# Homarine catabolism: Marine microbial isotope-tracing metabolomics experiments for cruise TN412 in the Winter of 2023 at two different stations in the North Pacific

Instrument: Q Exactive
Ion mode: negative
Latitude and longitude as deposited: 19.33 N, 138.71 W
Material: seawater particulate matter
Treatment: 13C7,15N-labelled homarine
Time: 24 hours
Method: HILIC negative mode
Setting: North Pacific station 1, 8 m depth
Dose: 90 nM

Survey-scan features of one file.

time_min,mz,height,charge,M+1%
11.56,74.024,4.3e4,-,-
11.56,294.904,3.5e4,-,-
11.56,148.961,2.6e4,-,-
11.56,116.959,2.3e4,-,-
11.57,130.050,3.2e4,-,-
11.57,246.930,2.8e4,-,-
11.57,244.906,2.4e4,-,-
11.59,82.960,3.1e4,-,-
11.61,138.019,5.5e4,-,-
11.61,113.023,3.9e4,-,-
11.61,283.630,3.8e4,-,-
11.61,172.917,2.6e4,-,-
11.61,239.113,2.5e4,-,-
11.61,341.109,2.2e4,-,-
11.62,195.051,7.5e4,-,-
11.62,123.901,7.0e4,-,-
11.62,212.017,3.9e4,-,-
11.62,87.019,3.6e4,-,-
11.64,226.054,1.6e5,-,-
11.64,61.027,7.6e4,-,-
11.65,214.082,1.2e5,-,-
11.65,171.006,3.4e4,-,-
11.65,312.012,2.8e4,-,-
11.67,93.033,1.8e5,-,-
11.67,96.984,8.5e4,-,-
11.67,88.039,6.9e4,-,-
11.67,230.917,6.4e4,-,-
11.67,228.915,6.3e4,-,-
11.69,288.909,1.5e5,-,-
11.69,150.937,1.0e5,-,-
11.69,156.954,1.0e5,-,-
11.69,154.061,9.5e4,-,-
11.69,235.954,8.7e4,-,-
11.69,234.921,8.2e4,-,-
11.69,216.922,6.3e4,-,-
11.69,268.901,3.3e4,-,-
11.70,155.946,1.8e5,-,-
11.70,234.932,1.1e5,-,-
11.70,233.924,9.4e4,-,-
11.70,77.968,9.3e4,-,-
